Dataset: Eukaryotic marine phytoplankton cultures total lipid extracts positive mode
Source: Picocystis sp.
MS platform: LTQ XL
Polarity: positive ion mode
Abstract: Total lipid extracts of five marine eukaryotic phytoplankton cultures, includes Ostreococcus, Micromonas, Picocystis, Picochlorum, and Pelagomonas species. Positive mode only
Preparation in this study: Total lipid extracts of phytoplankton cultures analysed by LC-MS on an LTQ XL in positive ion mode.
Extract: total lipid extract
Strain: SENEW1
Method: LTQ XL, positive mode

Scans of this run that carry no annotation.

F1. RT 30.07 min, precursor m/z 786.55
504.3279 100
522.3399 32
524.1325 18
555.3222 16
568.5334 13
602.5722 19
636.9587 26
637.8705 22
638.6788 18
646.4592 22
724.6419 15
726.3306 13
750.3495 20
768.0410 47

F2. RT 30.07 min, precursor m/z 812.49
500.3368 11
504.4370 12
530.3258 16
539.2475 10
575.9213 13
617.8056 81
618.8893 32
627.3898 22
628.5019 12
663.7974 12
751.2838 66
752.3826 100
753.4166 31
797.6413 12

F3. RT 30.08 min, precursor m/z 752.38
605.7158 19
606.4273 7
627.4849 100
628.5264 43
629.3611 8
708.7369 2
733.4837 2

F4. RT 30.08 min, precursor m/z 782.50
478.3123 2
526.2857 3
577.4130 3
597.6992 2
598.8243 7
599.4808 30
600.4836 6
640.9836 2
721.3775 1
722.5164 22
723.3912 100
724.4044 22
763.3624 2
764.5143 2

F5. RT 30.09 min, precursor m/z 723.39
415.1684 1
467.3669 2
576.4694 3
577.5398 11
578.4702 1
579.1298 1
598.5080 17
599.4843 100
600.4529 15

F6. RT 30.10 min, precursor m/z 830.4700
526.3638 4
645.3918 1
647.4108 51
648.5632 15
769.3024 5
770.5844 19
771.3964 100
772.3729 29
811.4338 1

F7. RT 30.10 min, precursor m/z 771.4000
646.4087 13
647.4084 100
648.4620 22

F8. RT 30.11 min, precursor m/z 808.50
504.4100 6
526.3609 8
544.4157 5
603.4802 3
621.6606 2
623.6423 2
624.4088 3
625.4783 33
626.4948 5
747.0258 6
748.2303 20
749.3646 100
750.4996 15
789.4505 5

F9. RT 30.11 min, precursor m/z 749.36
467.4587 2
603.4949 5
604.5418 1
624.4161 16
625.4413 100
626.5362 15
641.8782 4

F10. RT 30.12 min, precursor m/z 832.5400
526.3704 3
527.4027 2
528.4019 3
544.4630 3
647.3871 32
648.4301 24
649.5036 21
650.4588 1
771.4179 100
772.3802 87
773.3899 61
774.4394 5

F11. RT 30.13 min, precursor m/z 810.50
504.3373 8
505.2113 4
524.2866 3
526.4047 4
527.3688 3
544.3610 6
545.2838 3
550.4236 2
625.4341 36
626.4730 12
627.4694 12
749.3585 100
750.3972 54
751.4092 34

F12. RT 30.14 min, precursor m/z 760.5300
280.8422 15
283.0930 17
478.3372 86
496.2734 88
497.4802 30
504.3790 100
571.5280 41
577.3467 15
621.7845 29
672.9792 12
681.1395 12
717.3612 13
733.3333 13
735.5245 13

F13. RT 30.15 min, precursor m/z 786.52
452.2386 13
504.1644 78
522.3697 44
524.3278 18
569.2529 14
591.7799 18
592.5391 15
603.4919 13
645.8015 100
647.1918 35
715.9159 19
726.4304 32
727.8892 14
768.5652 26

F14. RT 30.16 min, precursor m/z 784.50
479.1609 3
500.3862 2
504.2592 3
528.4283 2
578.6188 5
599.4323 12
600.4961 24
601.5655 5
644.2209 3
645.9716 3
723.8378 32
724.5209 100
725.5333 21
765.2983 3

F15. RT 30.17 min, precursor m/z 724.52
409.0817 1
416.1797 1
467.1465 2
578.4587 17
579.4472 5
599.5144 16
600.4778 100
601.3864 21
637.3819 2
689.4761 2
694.7800 1

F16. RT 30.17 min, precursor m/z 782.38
478.3467 4
496.4671 2
526.4178 2
577.5089 3
597.5122 2
598.6245 7
599.4874 34
643.5499 1
721.7511 7
722.7029 28
723.5198 100
724.5497 2
762.6776 1
763.6559 1

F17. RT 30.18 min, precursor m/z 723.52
503.3469 2
576.4376 2
577.5163 12
597.4316 2
598.8575 50
599.5942 100
600.5705 2

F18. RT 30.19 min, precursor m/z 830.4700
526.2790 4
544.1011 2
635.9951 1
645.5275 2
646.7507 6
647.4620 37
648.5550 12
769.3447 7
770.4266 9
771.3792 100
772.4317 28

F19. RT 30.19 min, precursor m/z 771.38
339.2894 2
467.4465 1
625.5099 3
646.7174 22
647.4709 100
648.5356 23

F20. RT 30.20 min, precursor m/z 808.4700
504.4596 13
526.0901 4
544.3875 5
603.6411 4
623.5622 10
624.4681 5
625.4274 27
626.4701 4
747.3958 17
748.5633 17
749.4412 100
750.5159 16
783.7106 2
790.3908 2

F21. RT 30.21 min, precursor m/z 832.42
526.3080 4
527.3321 1
528.2488 1
544.3672 2
647.4094 28
648.4700 15
649.5575 11
771.3928 100
772.4103 41
773.3679 29

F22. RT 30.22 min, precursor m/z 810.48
504.4210 10
505.3557 5
544.4692 4
585.3788 5
625.7659 25
626.5974 23
627.6662 10
746.6801 4
748.8277 9
749.4705 51
750.5147 100
751.5903 34
752.6280 5
792.5948 5

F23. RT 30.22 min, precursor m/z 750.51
467.2495 2
603.4442 7
604.3841 2
605.2423 1
625.4517 100
626.4224 37
627.4894 19

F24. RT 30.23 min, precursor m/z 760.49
358.3361 12
430.0839 28
478.5496 39
496.3076 96
502.4086 12
504.2583 100
532.2525 7
540.0795 10
547.3227 7
577.4160 50
604.8224 5
621.9040 7
675.4429 25
758.8661 8

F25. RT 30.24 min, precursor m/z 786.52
351.2309 16
502.3383 78
504.5047 100
520.3519 29
522.4734 98
524.2526 69
599.8249 20
603.3696 66
637.2029 17
644.5378 15
646.0266 27
646.8068 97
726.3456 20
775.9587 46

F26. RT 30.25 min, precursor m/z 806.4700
502.4831 3
524.3159 2
544.4365 4
621.4011 23
622.4657 17
623.5028 29
745.4033 100
746.3996 70
747.4100 82
748.4418 6
782.6756 4
787.3568 26
788.3159 11
789.3589 5

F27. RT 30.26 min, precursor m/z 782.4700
467.3752 1
478.5008 2
496.4137 5
526.2674 5
577.5362 3
598.4119 4
599.4743 29
600.5185 3
641.3362 1
721.4444 3
722.5628 15
723.4413 100
724.3927 11

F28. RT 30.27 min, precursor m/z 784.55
502.4445 3
504.4163 2
524.4735 2
526.4499 2
527.3144 3
598.9771 2
599.7985 3
600.4767 19
601.4308 7
645.5851 1
675.0778 2
723.3872 11
724.3651 100
725.3992 19

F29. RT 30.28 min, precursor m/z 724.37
467.5198 2
577.7803 5
578.6390 7
579.5792 1
599.4698 35
600.4564 100
601.5949 25

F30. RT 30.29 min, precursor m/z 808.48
503.4480 3
504.4703 12
526.4026 5
544.2758 9
603.5782 6
623.3839 5
624.6478 11
625.4431 34
626.4998 12
747.3911 37
748.3713 22
749.4240 100
750.5320 22
763.4854 3

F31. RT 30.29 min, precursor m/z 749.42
466.4896 2
483.1509 1
552.3519 3
602.4137 2
603.5927 3
624.4008 24
625.4835 100
626.5491 12

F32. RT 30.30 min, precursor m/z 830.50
526.2661 5
544.3642 2
645.3527 4
646.6891 8
647.4490 38
648.5441 10
769.3427 23
770.5572 23
771.4119 100
772.4737 21

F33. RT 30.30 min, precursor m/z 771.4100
626.4828 1
645.4164 1
646.5847 17
647.4855 100
648.4149 12

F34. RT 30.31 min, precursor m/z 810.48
504.3460 15
505.2622 15
522.6036 9
527.2703 8
544.2496 10
545.1888 15
546.3850 8
625.6415 32
626.4692 24
671.2521 8
749.4232 85
750.4367 100
751.4626 32
798.4228 7

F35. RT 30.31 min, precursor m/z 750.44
603.6742 1
604.5911 4
625.4366 100
626.4084 43
627.5424 18

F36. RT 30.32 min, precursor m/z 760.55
220.9638 8
265.2510 16
445.2696 11
478.3815 84
479.3354 32
496.4480 64
502.5291 18
504.4275 100
505.2294 37
571.2139 8
577.3993 12
619.6628 15
689.7276 11
717.1636 11

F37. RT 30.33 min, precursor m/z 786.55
481.2070 19
500.6101 26
503.4925 32
504.3568 100
505.5590 20
521.4072 31
522.3984 63
523.4023 16
524.3159 40
637.3330 26
645.9317 32
726.0797 21
726.7741 47
736.4457 16

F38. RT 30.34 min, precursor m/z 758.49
280.9771 13
331.4003 11
496.3211 72
502.3591 100
503.4407 19
520.2809 20
563.5706 10
575.6140 12
616.5125 78
673.3262 8
695.1724 14
697.3897 8
730.3151 10
741.7781 15

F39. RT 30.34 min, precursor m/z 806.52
502.4061 3
504.3275 6
524.1849 3
526.2410 5
621.4804 25
622.4056 18
623.4084 33
624.4562 5
745.3742 63
746.3950 84
747.4263 100
748.5073 15
787.3021 9
788.4665 7

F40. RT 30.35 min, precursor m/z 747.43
601.4858 6
620.7667 2
621.6007 13
622.4443 89
623.5065 100
624.3814 14
687.3511 2

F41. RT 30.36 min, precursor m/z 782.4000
467.4898 2
478.3070 4
496.4433 3
526.3450 5
577.5760 4
597.4852 5
598.5102 5
599.5715 39
600.5021 1
721.4065 11
722.5748 24
723.3932 100
724.4073 6

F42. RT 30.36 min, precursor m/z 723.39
467.3254 1
577.5679 12
598.4513 23
599.4785 100
600.7341 8

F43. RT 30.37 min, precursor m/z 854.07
669.4053 32
670.4952 14
671.5289 8
784.5170 2
793.3723 100
794.3922 36
795.4103 17
806.5850 1

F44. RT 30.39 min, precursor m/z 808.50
502.4843 10
504.5275 10
544.2245 19
603.6905 9
623.2665 10
624.5118 11
625.4998 34
626.6465 8
747.3882 38
748.4177 66
749.4307 100
750.4974 19
782.6646 9
789.6692 5

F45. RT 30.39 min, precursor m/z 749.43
603.6219 4
621.7943 3
624.4611 91
625.4852 100
626.3371 21

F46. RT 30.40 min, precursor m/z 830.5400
526.2703 5
544.0438 2
645.4844 5
646.5044 8
647.4545 40
648.4194 9
769.3834 23
770.5226 26
771.3937 100
772.4105 28
783.4858 1
806.5536 1

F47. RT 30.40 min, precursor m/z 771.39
489.1797 2
625.4560 2
646.3368 30
647.4604 100
648.5279 21

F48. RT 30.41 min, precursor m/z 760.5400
265.0304 3
456.3739 3
478.4821 45
496.2766 100
497.4554 10
502.0934 8
503.7664 8
504.4683 74
505.4022 20
522.6262 7
547.3267 4
577.7420 16
619.2487 6
716.0834 5

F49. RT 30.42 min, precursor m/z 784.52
478.3471 1
496.3997 3
502.3954 3
504.4585 2
522.4072 4
527.4122 4
599.8168 9
600.4797 22
601.5681 6
602.6664 2
645.6512 2
723.8383 29
724.4828 100
725.3839 21

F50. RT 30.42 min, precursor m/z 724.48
441.0318 1
467.3266 3
577.7369 8
578.5331 8
599.4659 20
600.5153 100
601.4553 28

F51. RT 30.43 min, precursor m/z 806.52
502.2155 4
504.2942 4
526.2991 4
621.5201 10
622.5211 13
623.4302 38
624.4401 9
745.3377 27
746.3515 99
747.3670 100
748.4871 27
782.6325 6
787.9268 9
789.3133 6

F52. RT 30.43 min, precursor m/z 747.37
467.1617 2
600.6841 2
601.5208 3
602.3343 1
622.3008 82
622.9152 2
623.5259 100
624.5678 15

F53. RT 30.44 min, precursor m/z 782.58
478.2438 2
496.4913 4
526.1672 7
577.4161 4
578.4434 1
598.4794 4
599.5653 33
600.4540 8
721.4849 3
722.5330 21
723.3978 100
724.4476 24

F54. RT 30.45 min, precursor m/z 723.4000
577.4338 6
578.5479 6
598.3531 17
599.4396 100
600.5108 21

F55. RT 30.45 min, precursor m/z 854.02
669.4227 28
670.4612 14
671.4478 4
793.3843 100
794.3530 29
795.3597 10
806.4042 1
835.2415 1

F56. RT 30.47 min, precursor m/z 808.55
504.3126 12
520.0507 5
526.3091 7
543.4739 9
544.3636 14
624.3976 17
625.4790 23
626.5485 9
668.9174 6
747.7034 7
748.5019 100
749.4779 78
750.3790 15
790.1839 10

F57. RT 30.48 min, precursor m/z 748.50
465.4022 1
602.4022 2
603.5411 5
622.3343 2
623.5207 72
624.4764 45
625.4409 100

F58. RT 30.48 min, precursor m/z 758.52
281.2437 18
326.1185 8
419.4014 14
478.3781 55
483.5826 13
496.4446 87
501.2088 16
502.3815 100
504.5117 7
518.6572 7
575.5867 14
658.7981 7
714.1312 10
739.9104 17

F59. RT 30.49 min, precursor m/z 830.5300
504.3840 5
526.3160 9
544.3940 5
577.6367 1
645.4318 14
646.4650 19
647.4858 44
648.5319 10
701.9638 2
769.2916 59
770.3307 42
771.3616 100
772.3204 23
782.9149 2

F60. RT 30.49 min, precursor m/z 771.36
339.9712 1
625.7154 2
646.4138 67
647.4573 100
648.4578 33
